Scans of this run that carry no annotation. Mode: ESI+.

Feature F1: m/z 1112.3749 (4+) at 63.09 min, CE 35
m/z	rel_int
1519.4244	999
1518.6649	858
705.0416	598
1012.9050	202
648.4344	161
1363.8835	158
1408.8629	152
1364.8751	101
1051.1392	91
1414.1635	70
810.0333	60
695.9556	57
691.4090	53
998.3329	51

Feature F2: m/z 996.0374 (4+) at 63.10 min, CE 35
m/z	rel_int
1082.5059	999
910.1647	625
1217.0125	622
1132.1206	463
914.9744	443
860.7509	373
1131.4209	278
1371.9193	242
775.7163	240
1188.9016	177
1240.4531	151
1081.7452	148
804.0334	144
1083.3120	136

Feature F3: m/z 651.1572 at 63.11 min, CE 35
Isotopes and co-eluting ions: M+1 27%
m/z	rel_int
271.0989	999
519.2536	620
565.0599	53
433.2387	40
475.2596	31

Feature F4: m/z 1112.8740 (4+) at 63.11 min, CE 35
m/z	rel_int
1519.9833	999
1519.3077	756
705.0193	430
1013.5074	257
648.5038	154
1364.6947	118
1408.7875	110
859.6176	88
1365.3967	85
591.8912	75
1051.2720	62
695.8878	51
1576.2448	48
1295.7675	36

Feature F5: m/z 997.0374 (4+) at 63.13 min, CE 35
m/z	rel_int
1082.6365	999
910.1945	599
1131.9249	534
1216.9370	447
914.9038	293
775.5576	204
860.4324	183
1188.6790	178
1371.9316	174
1081.8567	155
1217.7415	155
861.1139	150
1132.8381	135
804.0958	122

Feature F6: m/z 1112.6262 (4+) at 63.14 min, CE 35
m/z	rel_int
1519.6005	999
1518.9630	436
704.9240	409
1013.3544	218
1408.8123	153
648.3958	147
1364.9078	109
1575.9259	96
859.5963	75
696.1100	63
1050.9302	59
1182.7129	36
583.2543	33
591.7904	32

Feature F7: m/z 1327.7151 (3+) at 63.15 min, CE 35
m/z	rel_int
1619.5223	999
1477.6227	617
1372.0420	444
1371.2095	401
1421.4982	220
1478.5850	170
1618.4645	136
1420.7468	125
1605.6456	111
1692.6670	87
1216.6073	76
1476.7612	73
1028.4357	66
1129.0508	63

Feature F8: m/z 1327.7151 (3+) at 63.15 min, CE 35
m/z	rel_int
1618.8665	999
1477.4747	589
1371.6553	529
1476.6144	364
1370.6669	344
1420.9753	270
1420.1849	151
1617.7711	105
1028.4252	74
1620.0078	70
1692.3939	70
1222.6233	67
1240.7200	63
1216.7380	63

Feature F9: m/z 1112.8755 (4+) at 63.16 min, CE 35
m/z	rel_int
1519.9902	999
1519.3109	771
705.0201	446
1013.4545	213
648.3647	178
1408.8524	113
1364.6799	107
859.4767	88
1365.4261	80
696.3929	69
1051.2711	67
649.0240	61
1576.5566	54
639.4639	50

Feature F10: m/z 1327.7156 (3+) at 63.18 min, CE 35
m/z	rel_int
1619.4384	999
1371.5891	523
1478.0703	491
1477.1652	301
1421.6108	185
1420.7413	164
1372.6002	123
1217.0396	101
1618.2999	80
1240.5269	77
1605.7013	73
1370.7394	65
1128.9697	57
1028.5931	54

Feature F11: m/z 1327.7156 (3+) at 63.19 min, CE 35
m/z	rel_int
1618.8212	999
1371.4978	613
1477.5966	499
1476.7567	383
1420.8878	209
1370.3798	177
1420.0515	105
1216.7043	84
1421.5402	75
1240.6583	74
1028.5707	66
1620.1106	60
1222.4539	58
1691.9506	51

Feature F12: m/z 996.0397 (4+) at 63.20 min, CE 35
m/z	rel_int
1082.1442	999
886.9279	883
860.4968	783
919.1425	574
1239.5936	563
1245.7583	559
1215.6672	436
978.5315	425
859.5322	422
910.0504	422
875.4509	379
1081.1674	348
1273.9668	250
805.4932	244

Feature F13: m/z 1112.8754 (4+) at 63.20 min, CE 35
m/z	rel_int
1519.9725	999
1519.2948	752
704.8579	329
1013.5405	268
648.5011	199
705.5202	169
1408.8422	128
1364.8258	106
1576.2042	91
1365.4916	89
859.7145	74
1409.8650	66
696.1752	64
592.0034	54

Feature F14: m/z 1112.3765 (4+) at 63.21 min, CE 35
m/z	rel_int
1519.3861	999
1518.5634	706
704.8652	425
1013.1029	277
648.4034	209
1408.8530	170
1575.4108	99
1364.9189	83
696.3143	79
859.5309	74
1364.1422	56
737.1589	50
574.5729	38
989.6449	35

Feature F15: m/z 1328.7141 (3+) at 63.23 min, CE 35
m/z	rel_int
1619.7200	999
1477.8132	953
1618.8654	714
1372.0387	635
1371.3036	527
1421.6532	330
1420.6635	298
1476.9781	245
1216.9434	142
1222.5604	110
1692.7402	109
1370.5989	100
1240.6840	90
1028.5172	83

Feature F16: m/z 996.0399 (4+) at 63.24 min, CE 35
m/z	rel_int
1081.0658	999
1215.7473	820
886.8413	389
1414.4376	353
1216.7397	336
775.3955	297
1187.1307	267
1187.9316	266
919.3903	232
1061.2916	226
910.6036	221
1370.5250	218
955.3027	213
909.6744	213

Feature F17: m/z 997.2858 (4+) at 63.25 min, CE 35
m/z	rel_int
1217.4595	999
1132.3538	984
1083.2350	819
910.6576	696
1082.5753	661
915.0718	548
860.6676	371
1081.9536	340
1188.4908	277
909.7931	276
776.1555	226
861.5890	223
1131.4126	221
1372.6357	217

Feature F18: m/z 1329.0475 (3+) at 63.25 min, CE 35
m/z	rel_int
1619.8046	999
1372.2178	561
1477.8833	364
1478.6083	300
1371.3606	277
1421.1326	256
1618.7926	185
1477.2731	156
1217.1670	150
1422.0917	134
1605.8868	114
1606.5670	106
1358.6322	93
1464.2817	79

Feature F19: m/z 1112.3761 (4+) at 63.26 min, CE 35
m/z	rel_int
1519.3131	999
1518.3990	585
704.8767	253
1364.8770	172
1013.2993	161
648.5544	150
1408.8190	101
859.7670	90
591.8412	79
1486.5928	71
1520.1260	61
1051.2017	60
1550.3640	48
705.5400	40

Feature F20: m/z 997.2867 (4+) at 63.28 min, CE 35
m/z	rel_int
1082.4255	999
910.7330	580
1083.2734	524
1217.0046	426
915.0519	347
1217.9910	297
860.7280	291
1132.1787	280
1131.5730	229
1132.7966	221
909.9603	206
775.6703	199
1188.7280	126
1240.6168	119

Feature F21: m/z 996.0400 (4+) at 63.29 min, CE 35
m/z	rel_int
910.1339	999
886.6654	757
908.9397	621
969.2943	553
1131.5687	537
1130.8389	491
1401.6764	472
978.3389	465
919.6021	463
914.7960	434
893.3149	429
860.6342	398
1371.4984	386
783.5518	381

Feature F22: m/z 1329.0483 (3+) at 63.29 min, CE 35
m/z	rel_int
1619.2373	999
1620.1777	853
1477.6981	831
1371.8606	579
1478.6135	478
1372.5471	362
1371.2417	359
1421.2325	356
1358.6760	214
1605.8068	209
1606.5308	192
1464.3167	180
1421.9570	147
1217.4261	112

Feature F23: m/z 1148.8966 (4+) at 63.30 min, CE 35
m/z	rel_int
1335.4579	999
961.5686	750
1420.4758	358
1334.6781	345
876.6631	257
1370.7251	234
926.0194	225
1470.1608	208
826.9260	181
1370.0221	141
1371.3954	141
905.0089	132
962.5234	121
1526.2960	84

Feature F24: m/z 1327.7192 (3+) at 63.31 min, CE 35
m/z	rel_int
1618.7203	999
1370.5461	589
1476.6783	557
1477.5577	413
1371.2875	343
1617.8568	342
1420.9395	231
1419.9449	203
1619.7257	194
1371.9587	147
1240.6226	111
1128.0928	84
1028.5085	82
1526.2133	72

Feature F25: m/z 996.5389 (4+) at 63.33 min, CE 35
m/z	rel_int
1082.3164	999
910.0654	601
860.3864	589
1216.6022	584
1131.7076	544
914.4729	538
1188.4585	394
1081.3485	280
909.4004	270
775.4587	230
1130.9844	215
1240.5771	212
803.8197	204
1008.3655	179

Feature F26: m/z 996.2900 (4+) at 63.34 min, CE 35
m/z	rel_int
1081.3119	999
1131.8047	971
1082.4136	823
910.1407	558
860.6858	430
775.9961	418
774.9502	385
909.1449	356
1215.7217	340
914.0066	328
1028.2590	310
914.7195	302
1130.6533	267
1245.7111	256

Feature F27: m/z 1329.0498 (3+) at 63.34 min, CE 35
m/z	rel_int
1619.2667	999
1372.2366	998
1620.1643	899
1477.7740	771
1478.5775	486
1421.2466	390
1371.4224	372
1464.6808	298
1605.9575	228
1422.0963	216
1606.6040	185
1358.1277	148
1358.8702	145
1217.4957	137

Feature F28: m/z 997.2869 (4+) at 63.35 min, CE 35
m/z	rel_int
1082.3734	999
1132.4545	712
910.1471	676
1083.2241	655
1216.9535	480
1217.9008	431
915.2117	384
860.5081	267
861.3411	251
775.4031	239
976.6774	230
911.1326	220
1131.5178	219
1372.2012	195

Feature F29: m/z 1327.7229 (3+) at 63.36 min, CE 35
m/z	rel_int
1477.0330	999
1618.2118	954
1619.0963	859
1371.3860	639
1370.5035	603
1420.7496	345
1476.2085	295
1477.9084	201
1419.7025	129
1222.5000	116
1240.6797	115
1692.8008	107
1216.7135	103
1604.8292	69

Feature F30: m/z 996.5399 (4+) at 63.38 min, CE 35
m/z	rel_int
1082.0400	999
909.9333	815
1131.5599	665
1216.7249	448
914.4271	358
860.2952	297
1082.8181	275
1371.1671	264
1132.3243	235
1130.8124	204
803.7793	188
937.0997	179
886.9043	143
861.1414	130

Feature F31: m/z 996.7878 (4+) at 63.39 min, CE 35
m/z	rel_int
1082.4812	999
1216.9220	737
1131.5991	548
909.9528	457
914.9556	374
1081.8772	336
860.3998	307
1188.4103	301
775.5923	274
1371.6378	263
910.6385	212
1240.6097	191
1132.4089	190
804.0131	139

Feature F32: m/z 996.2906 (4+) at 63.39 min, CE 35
m/z	rel_int
909.7765	999
1216.2163	946
1081.9719	870
1130.6851	785
1081.1301	490
1131.5658	363
860.5394	289
775.6554	258
934.0848	201
861.1598	191
1371.1239	153
1451.1686	144
919.0771	143
987.2648	134

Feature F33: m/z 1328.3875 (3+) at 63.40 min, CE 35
m/z	rel_int
1619.3256	999
1371.5405	702
1477.3337	568
1478.0780	375
1421.2151	338
1618.3944	317
1370.6329	197
1420.2750	135
1217.0920	132
1692.7583	112
1476.5031	107
1240.6372	95
1372.4958	91
1028.5582	75

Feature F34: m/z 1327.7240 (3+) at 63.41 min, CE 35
m/z	rel_int
1619.0653	999
1618.1057	811
1371.0952	713
1477.5177	710
1476.5509	570
1370.3618	560
1420.0511	308
1420.8566	225
1371.9507	154
1216.5745	116
1028.6687	114
1619.9857	107
1240.4753	105
1605.1917	98

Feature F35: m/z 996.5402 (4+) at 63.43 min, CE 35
m/z	rel_int
1081.9921	999
1131.6331	853
909.8459	734
1216.4854	520
1082.7595	474
914.5944	328
1008.4210	307
1240.4724	223
861.2596	211
1371.4681	210
860.2207	207
1188.3123	128
910.7410	123
571.5276	114

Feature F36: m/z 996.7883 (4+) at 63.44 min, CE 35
m/z	rel_int
1082.3669	999
910.1293	536
1131.5734	355
914.8647	299
1217.3773	261
1132.2595	254
860.6277	235
1216.6206	198
1371.8043	157
775.5110	139
1240.7258	117
1083.5120	97
974.7218	78
1188.9307	77

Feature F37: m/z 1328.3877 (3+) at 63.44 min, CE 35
m/z	rel_int
1619.5825	999
1618.8937	925
1477.2860	679
1477.9974	599
1371.4368	574
1421.0502	530
1372.0524	484
1370.8137	341
1216.9359	192
1618.2113	167
1476.5170	146
1605.2421	138
1692.5815	124
1240.7441	122

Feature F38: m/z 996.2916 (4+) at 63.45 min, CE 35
m/z	rel_int
1082.0308	999
1130.6707	716
909.5571	699
1215.7240	667
1131.7135	560
1080.6929	518
910.3527	501
1216.7438	384
914.0179	369
911.3441	271
914.8788	263
887.0376	231
978.5708	227
1371.3716	215

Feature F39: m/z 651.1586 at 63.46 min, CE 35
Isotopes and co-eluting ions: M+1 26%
m/z	rel_int
271.0556	999
519.1752	681
565.0571	65
433.1417	56
475.1751	31
403.2977	28

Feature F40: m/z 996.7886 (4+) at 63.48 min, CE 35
m/z	rel_int
1082.0099	999
910.1040	928
1216.9368	548
1082.6749	523
1131.6455	487
914.6550	444
1132.2659	373
1371.3802	347
775.5608	267
1240.5358	242
860.6495	211
1188.0206	200
1130.9905	194
1216.3130	158

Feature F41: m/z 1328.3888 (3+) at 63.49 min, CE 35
m/z	rel_int
1477.7556	999
1619.5558	773
1618.8947	735
1371.3093	551
1371.9895	493
1420.7775	272
1421.4608	250
1476.8063	242
1618.1532	240
1370.5964	188
1240.5613	147
1216.4615	133
1692.5804	116
1028.4257	110

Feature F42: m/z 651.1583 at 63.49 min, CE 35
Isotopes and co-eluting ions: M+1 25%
m/z	rel_int
271.0934	999
519.1725	699
565.1575	67
433.2012	60
475.2375	42

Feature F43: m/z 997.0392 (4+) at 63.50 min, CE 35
m/z	rel_int
1082.0923	999
1131.8823	821
1082.7880	793
909.9227	559
914.8208	493
1217.2986	450
910.6371	435
775.5574	402
1216.5602	351
860.5903	309
1240.5115	251
1371.6881	236
1188.0837	153
1188.6904	144

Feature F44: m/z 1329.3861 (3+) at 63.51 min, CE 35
m/z	rel_int
1620.0800	999
1372.5281	504
1478.4261	328
1606.5760	320
1477.7502	291
1464.8217	285
1371.7424	255
1359.0282	182
1421.9945	177
1479.1097	167
1358.2589	133
1421.2600	133
1605.7599	127
1619.0404	111

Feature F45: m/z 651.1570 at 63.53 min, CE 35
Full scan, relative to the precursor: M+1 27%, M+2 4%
m/z	rel_int
271.0825	999
519.1865	682
565.1941	61
433.1710	51
475.2041	37
403.1821	29

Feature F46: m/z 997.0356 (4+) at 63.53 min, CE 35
m/z	rel_int
1082.0234	999
1082.6482	931
1132.2339	913
1217.2297	621
1131.6050	589
1216.5752	571
860.6698	564
914.9379	559
909.8475	493
910.4554	388
804.0399	368
1371.6726	307
1188.5935	253
775.3586	216

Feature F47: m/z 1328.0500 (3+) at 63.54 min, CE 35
m/z	rel_int
1619.2804	999
1477.2260	830
1371.4965	702
1618.3026	447
1370.6201	282
1420.8307	226
1478.1306	168
1420.0931	164
1476.2415	136
1692.3621	106
1240.4990	100
1028.4832	92
1222.4226	90
1421.4961	87

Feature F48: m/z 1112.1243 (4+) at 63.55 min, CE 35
m/z	rel_int
1519.5609	999
704.8963	347
1518.9475	333
1013.3185	269
648.4007	149
1408.9100	147
1575.9227	87
1364.7579	68
696.3204	62
859.8503	58
639.8070	36
1521.0004	34
1576.5842	28
1069.6437	26

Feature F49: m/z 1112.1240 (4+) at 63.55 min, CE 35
m/z	rel_int
1519.4154	999
1520.0718	642
705.0088	427
1013.5568	235
1365.1469	135
648.4226	133
1408.8597	114
860.0195	96
591.9535	93
1576.0042	73
696.1232	53
738.2003	43
1364.4418	35
649.1140	33

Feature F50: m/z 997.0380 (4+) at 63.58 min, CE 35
m/z	rel_int
1082.3647	999
910.0558	542
1131.8134	445
1216.9683	318
914.7850	312
1188.5624	128
860.3088	122
1217.7590	110
775.5658	108
1371.3114	108
860.9347	99
1083.4137	92
1008.6252	77
1372.0032	75

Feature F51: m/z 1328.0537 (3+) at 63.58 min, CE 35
m/z	rel_int
1619.1241	999
1371.3557	947
1477.5995	736
1618.3383	582
1476.6936	458
1420.9764	396
1370.4539	189
1420.1124	168
1620.0901	135
1692.3010	98
1028.4091	97
1222.4550	97
1240.6096	95
1217.3070	85

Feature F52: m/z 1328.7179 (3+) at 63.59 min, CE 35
m/z	rel_int
1478.0408	999
1619.3973	831
1372.0809	773
1618.7916	705
1371.2677	678
1620.0790	586
1477.1976	584
1420.6952	295
1421.4292	268
1605.8313	219
1216.9800	195
1464.2997	152
1028.5061	139
1692.5110	110

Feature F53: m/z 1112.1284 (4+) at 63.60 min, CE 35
m/z	rel_int
1519.4282	999
705.0124	393
1518.7296	252
1013.3760	225
648.4286	187
1520.0327	176
1408.8773	124
859.6215	87
695.9355	49
1364.7904	46
1295.6055	39
583.0039	37
1051.1785	35
1364.1016	34

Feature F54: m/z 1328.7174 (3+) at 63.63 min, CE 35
m/z	rel_int
1619.6796	999
1372.0723	751
1618.7963	642
1477.3290	604
1478.0936	579
1371.2468	541
1421.1503	429
1217.1284	185
1605.7638	157
1240.5513	147
1421.9702	121
1129.1139	120
1028.3804	102
1222.4011	96

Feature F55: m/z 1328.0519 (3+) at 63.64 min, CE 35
m/z	rel_int
1618.7089	999
1371.4398	772
1477.4895	637
1619.5135	479
1370.6196	354
1476.7418	332
1420.9689	246
1420.0577	151
1216.4382	106
1692.3497	90
1028.5929	81
1570.2089	78
1010.5577	77
1222.6500	68

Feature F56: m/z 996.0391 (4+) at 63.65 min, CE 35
m/z	rel_int
1081.2927	999
914.2841	654
909.9369	578
909.1084	562
1130.8718	548
1240.7474	444
978.5488	348
774.6499	282
860.4717	264
887.0442	250
802.9667	234
1144.1907	224
915.1296	222
1238.6661	219

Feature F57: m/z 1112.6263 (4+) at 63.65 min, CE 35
m/z	rel_int
1519.3027	999
704.8954	306
1013.3530	213
1520.0217	177
648.4408	119
1408.7382	109
705.5380	86
1364.6533	73
591.9431	42
1365.2743	39
639.3613	31
1414.4163	30
1014.1244	29
630.8846	29

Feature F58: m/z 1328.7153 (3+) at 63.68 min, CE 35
m/z	rel_int
1619.4637	999
1477.9003	778
1372.0496	443
1371.1821	357
1421.4615	289
1420.6505	130
1217.0034	120
1618.5045	110
1606.1049	79
1028.4509	77
1605.3406	77
1476.8141	75
1358.2908	71
1222.4441	68

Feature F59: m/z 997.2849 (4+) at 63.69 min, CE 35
m/z	rel_int
1082.4623	999
1132.0081	612
910.7123	556
909.9615	421
1083.3505	353
1217.4500	344
914.8953	329
1216.7037	290
1132.6416	267
775.7706	209
861.2871	208
860.3422	186
1188.2776	166
1372.2897	162

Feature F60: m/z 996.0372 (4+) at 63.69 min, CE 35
m/z	rel_int
1082.4338	999
1081.5078	667
909.3859	651
1130.8446	593
1215.9524	508
914.4333	467
1188.4980	417
977.5620	353
1116.7061	339
1529.5118	320
895.2961	309
886.5239	300
1080.2993	277
622.4496	255

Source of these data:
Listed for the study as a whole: Petroselinum crispum, blank sample
Mass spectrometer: LTQ-FT (Thermo Fisher Scientific)
Sample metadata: organism: Petroselinum crispum; tissue: shoot; cultivar: Paramount; treatment: cultivation shelf grown, 34S labeled
Dataset: LC-MS analysis of parsley
